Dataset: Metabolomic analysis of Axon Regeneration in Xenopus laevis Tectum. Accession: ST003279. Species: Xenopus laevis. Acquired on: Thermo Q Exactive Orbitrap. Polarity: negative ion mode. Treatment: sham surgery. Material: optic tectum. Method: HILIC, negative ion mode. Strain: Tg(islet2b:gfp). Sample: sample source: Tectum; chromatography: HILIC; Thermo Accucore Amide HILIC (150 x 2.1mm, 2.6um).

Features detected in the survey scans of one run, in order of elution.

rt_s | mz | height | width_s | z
774 | 135.9701 | 1.3e4 | 4 | -
774 | 148.0066 | 1.3e4 | 4 | -
774 | 467.7159 | 1.3e4 | 3 | -
774 | 200.1190 | 1.2e4 | 6 | 1
774 | 177.8442 | 1.2e4 | 8 | -
774 | 119.9460 | 1.1e4 | 6 | -
774 | 179.8414 | 1.1e4 | 5 | -
774 | 173.0845 | 1.0e4 | 7 | -
774 | 256.8221 | 1.0e4 | 3 | -
774 | 188.8971 | 1.0e4 | 4 | -
774 | 258.8193 | 1.0e4 | 5 | -
774 | 471.7101 | 9.8e3 | 5 | -
774 | 123.9011 | 9.4e3 | 5 | -
774 | 250.1119 | 8.5e3 | 5 | -
774 | 167.9311 | 8.5e3 | 6 | -
774 | 182.0220 | 8.3e3 | 8 | -
774 | 155.8734 | 8.3e3 | 6 | -
774 | 129.9748 | 8.2e3 | 5 | -
774 | 262.9765 | 7.9e3 | 6 | -
774 | 228.9940 | 7.4e3 | 6 | -
774 | 236.0960 | 7.1e3 | 8 | -
774 | 421.2273 | 6.6e3 | 6 | -
774 | 170.9436 | 6.3e3 | 5 | -
774 | 316.9482 | 6.1e3 | 8 | -
774 | 222.0802 | 5.9e3 | 6 | -
774 | 166.9148 | 5.9e3 | 5 | -
774 | 411.6535 | 5.9e3 | 4 | -
774 | 330.9641 | 5.7e3 | 6 | -
774 | 138.8593 | 5.6e3 | 6 | -
774 | 182.9882 | 5.5e3 | 5 | -
782 | 162.8384 | 1.9e5 | 3 | -
782 | 132.8669 | 6.2e4 | 3 | -
782 | 134.8640 | 3.5e4 | 3 | -
782 | 128.9585 | 1.3e4 | 4 | -
782 | 188.8969 | 5.6e3 | 4 | -
782 | 140.9118 | 5.5e3 | 4 | -
784 | 208.0644 | 1.8e5 | 7 | 1
784 | 82.9529 | 1.8e5 | 4 | -
784 | 80.9736 | 1.3e5 | 4 | -
784 | 201.8017 | 1.1e5 | 7 | 1
784 | 257.8194 | 9.9e4 | 6 | -
784 | 255.8223 | 9.6e4 | 6 | -
784 | 105.0182 | 9.4e4 | 3 | 1
784 | 256.0497 | 9.1e4 | 6 | 1
784 | 132.8669 | 7.3e4 | 4 | -
784 | 164.8354 | 7.0e4 | 7 | 1
784 | 84.9500 | 5.9e4 | 4 | -
784 | 218.0933 | 5.0e4 | 5 | -
784 | 221.8523 | 4.7e4 | 5 | -
784 | 82.9707 | 4.6e4 | 4 | -
784 | 219.8552 | 4.6e4 | 5 | -
784 | 134.8643 | 4.5e4 | 6 | -
784 | 193.8152 | 4.5e4 | 7 | -
784 | 207.8365 | 4.1e4 | 7 | -
784 | 205.8394 | 3.9e4 | 7 | -
784 | 259.8165 | 3.1e4 | 13 | -
784 | 92.0058 | 3.1e4 | 4 | -
784 | 441.6817 | 2.8e4 | 6 | -
784 | 136.8622 | 2.3e4 | 6 | -
784 | 439.6848 | 2.2e4 | 6 | -
784 | 92.9268 | 2.0e4 | 4 | -
784 | 161.8415 | 1.7e4 | 7 | -
784 | 443.6789 | 1.6e4 | 6 | -
784 | 381.1606 | 1.6e4 | 6 | -
784 | 223.8494 | 1.5e4 | 5 | -
784 | 158.8460 | 1.5e4 | 5 | -
784 | 127.0003 | 1.4e4 | 6 | -
784 | 119.0340 | 1.4e4 | 4 | -
784 | 209.8335 | 1.4e4 | 7 | -
784 | 159.8444 | 1.4e4 | 8 | -
784 | 164.8387 | 1.3e4 | 6 | -
784 | 94.9239 | 1.2e4 | 4 | -
784 | 93.0067 | 1.1e4 | 4 | -
784 | 437.6878 | 1.0e4 | 10 | -
784 | 148.0065 | 1.0e4 | 6 | -
784 | 214.1347 | 9.6e3 | 6 | -
784 | 200.1189 | 8.4e3 | 10 | -
784 | 136.8610 | 8.3e3 | 6 | -
784 | 186.1032 | 8.3e3 | 7 | -
784 | 163.8387 | 8.1e3 | 8 | -
784 | 135.9701 | 7.9e3 | 6 | -
784 | 94.9894 | 7.4e3 | 5 | -
784 | 469.7130 | 7.2e3 | 10 | -
784 | 182.0220 | 6.8e3 | 6 | -
784 | 253.8270 | 6.7e3 | 5 | -
784 | 413.6504 | 6.5e3 | 9 | -
784 | 155.8734 | 6.4e3 | 4 | -
784 | 445.6759 | 6.0e3 | 10 | -
784 | 123.9011 | 6.0e3 | 5 | -
784 | 236.0961 | 5.9e3 | 5 | -
784 | 177.8442 | 5.2e3 | 9 | -
786 | 158.8459 | 1.1e4 | 3 | -
786 | 102.9556 | 7.4e3 | 6 | -
789 | 112.9845 | 1.7e5 | 10 | -
789 | 134.8639 | 3.8e4 | 4 | -
789 | 105.0182 | 3.4e4 | 5 | -
789 | 248.9606 | 1.2e4 | 13 | -
792 | 91.0024 | 9.0e4 | 7 | -
794 | 134.8638 | 8.0e3 | 3 | -
796 | 160.8413 | 1.6e5 | 4 | -
796 | 162.8384 | 1.5e5 | 4 | -
796 | 132.8669 | 7.3e4 | 3 | -
796 | 193.8152 | 5.5e4 | 7 | -
796 | 134.8640 | 4.8e4 | 15 | -
796 | 164.8354 | 4.4e4 | 4 | -
796 | 198.8080 | 2.4e4 | 4 | -
796 | 196.8110 | 1.8e4 | 3 | -
796 | 164.8387 | 1.2e4 | 3 | -
796 | 158.8460 | 1.1e4 | 4 | -
796 | 200.1190 | 1.1e4 | 4 | -
796 | 188.8970 | 1.1e4 | 5 | -
796 | 180.9725 | 1.1e4 | 5 | -
796 | 203.7988 | 1.0e4 | 4 | -
796 | 257.0531 | 9.9e3 | 3 | -
796 | 135.9701 | 9.7e3 | 4 | -
796 | 140.9119 | 8.6e3 | 4 | -
796 | 134.8937 | 8.4e3 | 4 | -
796 | 197.8026 | 7.7e3 | 9 | -
796 | 163.8386 | 7.6e3 | 3 | -
796 | 253.8270 | 7.3e3 | 16 | -
796 | 190.8941 | 6.7e3 | 12 | -
796 | 179.8411 | 6.5e3 | 4 | -
796 | 256.8222 | 6.5e3 | 7 | -
796 | 197.8127 | 5.8e3 | 5 | -
799 | 162.8385 | 9.4e4 | 8 | -
799 | 105.0182 | 5.9e4 | 3 | -
799 | 132.8669 | 5.6e4 | 4 | -
799 | 219.8552 | 5.0e4 | 4 | -
799 | 221.8523 | 4.6e4 | 4 | -
799 | 102.9557 | 1.0e4 | 5 | -
799 | 186.1032 | 9.8e3 | 8 | -
799 | 123.9011 | 7.7e3 | 12 | -
799 | 211.0649 | 7.4e3 | 8 | -
799 | 219.0967 | 6.1e3 | 13 | -
799 | 236.0960 | 5.3e3 | 15 | -
799 | 280.0704 | 5.2e3 | 13 | -
800 | 134.8937 | 1.5e4 | 3 | -
800 | 209.8335 | 1.2e4 | 8 | -
800 | 166.9149 | 6.6e3 | 4 | -
800 | 383.1577 | 6.2e3 | 20 | -
803 | 112.9845 | 1.6e5 | 9 | -
803 | 164.8361 | 2.1e4 | 5 | -
803 | 94.9894 | 8.2e3 | 7 | -
803 | 107.9927 | 7.3e3 | 6 | -
803 | 160.8429 | 5.3e3 | 6 | -
804 | 80.9736 | 1.5e5 | 4 | -
804 | 105.0182 | 7.8e4 | 4 | 1
804 | 84.9500 | 6.1e4 | 4 | -
804 | 82.9707 | 5.1e4 | 4 | -
804 | 92.0058 | 3.0e4 | 4 | -
804 | 128.9586 | 2.3e4 | 9 | -
804 | 92.9268 | 2.0e4 | 4 | -
804 | 381.1606 | 1.9e4 | 5 | -
804 | 119.0339 | 1.4e4 | 8 | -
804 | 94.9239 | 1.1e4 | 4 | -
804 | 182.0220 | 7.6e3 | 13 | -
804 | 129.9748 | 6.6e3 | 8 | -
804 | 117.9999 | 6.3e3 | 7 | -
805 | 201.8017 | 1.5e5 | 5 | 1
805 | 160.8413 | 1.4e5 | 3 | -
805 | 162.8384 | 1.2e5 | 6 | -
805 | 257.8194 | 1.1e5 | 3 | -
805 | 255.8223 | 1.1e5 | 3 | -
805 | 256.0497 | 9.4e4 | 8 | -
805 | 132.8669 | 7.7e4 | 7 | -
805 | 173.0908 | 5.9e4 | 8 | -
805 | 218.0933 | 5.2e4 | 8 | -
805 | 235.0837 | 4.8e4 | 8 | -
805 | 205.8393 | 4.5e4 | 5 | -
805 | 207.8365 | 4.3e4 | 5 | -
805 | 164.8354 | 3.9e4 | 4 | -
805 | 259.8165 | 3.5e4 | 12 | -
805 | 134.8649 | 3.4e4 | 6 | -
805 | 258.0468 | 3.2e4 | 8 | -
805 | 439.6847 | 2.4e4 | 12 | -
805 | 161.8415 | 2.3e4 | 3 | -
805 | 441.6817 | 2.3e4 | 8 | -
805 | 136.8622 | 2.3e4 | 8 | -
805 | 159.8444 | 2.0e4 | 5 | -
805 | 162.8417 | 1.9e4 | 3 | -
805 | 164.8388 | 1.9e4 | 4 | -
805 | 223.8493 | 1.6e4 | 12 | -
805 | 443.6788 | 1.5e4 | 17 | -
805 | 148.0065 | 1.4e4 | 5 | -
805 | 167.9311 | 1.2e4 | 4 | -
805 | 214.1347 | 1.1e4 | 4 | -
805 | 286.0813 | 1.1e4 | 12 | -
805 | 140.9119 | 1.1e4 | 6 | -
805 | 116.0029 | 1.1e4 | 5 | -
805 | 127.0003 | 1.0e4 | 8 | -
805 | 119.9459 | 1.0e4 | 5 | -
805 | 437.6878 | 1.0e4 | 16 | -
805 | 136.8610 | 9.2e3 | 8 | -
805 | 142.9090 | 8.5e3 | 8 | -
805 | 421.2272 | 8.2e3 | 5 | -
805 | 166.8343 | 6.9e3 | 17 | -
805 | 250.1118 | 6.6e3 | 9 | -
805 | 413.6504 | 5.9e3 | 17 | -
805 | 118.9297 | 5.9e3 | 13 | -
805 | 155.8734 | 5.4e3 | 8 | -
